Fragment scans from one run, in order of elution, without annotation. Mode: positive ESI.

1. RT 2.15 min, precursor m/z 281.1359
mass=55.892, height=0.06
mass=66.092, height=0.06
mass=89.060, height=0.07
mass=134.097, height=0.08
mass=151.831, height=0.08
mass=153.032, height=0.08
mass=185.007, height=0.08
mass=223.094, height=0.20
mass=242.877, height=0.08
mass=281.136, height=1.00

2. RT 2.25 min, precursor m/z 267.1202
mass=59.969, height=0.04
mass=82.926, height=0.05
mass=86.097, height=0.09
mass=91.887, height=0.08
mass=93.989, height=0.05
mass=98.040, height=0.05
mass=107.086, height=0.06
mass=113.052, height=0.05
mass=139.971, height=0.05
mass=145.101, height=0.06
mass=161.096, height=0.07
mass=183.102, height=0.05
mass=251.125, height=0.06
mass=267.120, height=1.00

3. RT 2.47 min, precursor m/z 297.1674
mass=59.060, height=0.02
mass=73.971, height=0.03
mass=91.889, height=0.04
mass=95.050, height=0.04
mass=97.065, height=0.03
mass=99.044, height=0.06
mass=105.034, height=0.03
mass=109.029, height=0.04
mass=109.065, height=0.04
mass=133.978, height=0.03
mass=153.091, height=0.04
mass=181.086, height=0.03
mass=279.157, height=0.03
mass=297.167, height=1.00

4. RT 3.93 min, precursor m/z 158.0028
mass=55.935, height=0.25
mass=72.938, height=0.05
mass=78.998, height=0.15
mass=90.948, height=0.06
mass=90.977, height=0.46
mass=95.086, height=0.19
mass=97.008, height=0.36
mass=102.092, height=0.05
mass=106.992, height=1.00
mass=107.951, height=0.09
mass=113.060, height=0.04
mass=113.964, height=0.27
mass=114.972, height=0.05
mass=125.003, height=0.83
mass=125.961, height=0.04
mass=128.951, height=0.37
mass=131.974, height=0.10
mass=135.945, height=0.18
mass=146.961, height=0.13
mass=153.956, height=0.05

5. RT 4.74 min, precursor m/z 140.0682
mass=56.943, height=0.13
mass=56.966, height=0.04
mass=72.938, height=0.29
mass=74.097, height=0.60
mass=81.034, height=0.04
mass=90.948, height=0.18
mass=95.086, height=0.07
mass=98.097, height=0.04
mass=111.969, height=0.08
mass=112.967, height=0.05
mass=113.964, height=0.99
mass=114.089, height=0.05
mass=116.972, height=0.14
mass=131.974, height=0.17
mass=140.068, height=1.00

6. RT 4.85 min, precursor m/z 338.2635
mass=52.975, height=0.03
mass=58.066, height=0.17
mass=80.949, height=0.09
mass=91.055, height=0.64
mass=91.888, height=0.07
mass=122.091, height=0.03
mass=139.889, height=0.04
mass=210.221, height=0.19
mass=248.915, height=0.05
mass=259.170, height=0.11
mass=288.226, height=0.04
mass=302.284, height=0.62
mass=303.288, height=0.10
mass=310.062, height=0.05
mass=338.263, height=1.00

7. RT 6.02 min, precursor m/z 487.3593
mass=52.897, height=0.04
mass=67.994, height=0.04
mass=78.098, height=0.05
mass=80.948, height=0.09
mass=90.977, height=0.19
mass=91.888, height=0.08
mass=158.964, height=0.08
mass=216.923, height=0.08
mass=219.906, height=0.05
mass=271.110, height=0.05
mass=305.723, height=0.05
mass=312.807, height=0.06
mass=451.673, height=0.07
mass=487.360, height=1.00

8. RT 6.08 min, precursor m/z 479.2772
mass=55.019, height=0.11
mass=57.071, height=0.06
mass=137.000, height=0.87
mass=175.015, height=0.04
mass=191.010, height=0.12
mass=193.062, height=0.12
mass=200.994, height=0.06
mass=219.005, height=1.00
mass=220.008, height=0.09
mass=237.015, height=0.07
mass=275.068, height=0.11
mass=293.078, height=0.10
mass=343.222, height=0.06
mass=349.141, height=0.19

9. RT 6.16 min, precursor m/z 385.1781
mass=75.110, height=0.03
mass=90.977, height=0.11
mass=95.928, height=0.04
mass=177.129, height=0.04
mass=272.784, height=0.04
mass=380.129, height=0.05
mass=385.178, height=1.00

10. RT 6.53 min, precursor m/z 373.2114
mass=90.977, height=0.76
mass=91.888, height=0.13
mass=158.965, height=0.09
mass=250.729, height=0.06
mass=324.795, height=0.08
mass=373.212, height=1.00

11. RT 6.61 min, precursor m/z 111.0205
mass=77.999, height=0.06
mass=87.005, height=0.37
mass=88.005, height=1.00
mass=89.002, height=0.44
mass=97.010, height=0.48
mass=98.008, height=0.19

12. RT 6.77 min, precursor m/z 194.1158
mass=58.066, height=0.13
mass=83.931, height=0.06
mass=89.060, height=0.17
mass=110.045, height=0.06
mass=113.964, height=0.12
mass=126.972, height=0.09
mass=131.951, height=0.11
mass=135.044, height=0.41
mass=149.060, height=0.14
mass=149.961, height=0.12
mass=162.932, height=0.07
mass=172.977, height=0.13
mass=179.230, height=0.07
mass=194.117, height=1.00

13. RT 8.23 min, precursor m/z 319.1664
mass=90.977, height=0.08
mass=182.895, height=0.02
mass=184.889, height=0.42
mass=252.876, height=0.05
mass=319.166, height=1.00

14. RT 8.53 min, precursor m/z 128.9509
mass=77.999, height=0.15
mass=86.007, height=0.06
mass=87.005, height=1.00
mass=96.010, height=0.07
mass=111.969, height=0.05
mass=113.964, height=0.69

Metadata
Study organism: Homo sapiens
MS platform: Q Exactive
Study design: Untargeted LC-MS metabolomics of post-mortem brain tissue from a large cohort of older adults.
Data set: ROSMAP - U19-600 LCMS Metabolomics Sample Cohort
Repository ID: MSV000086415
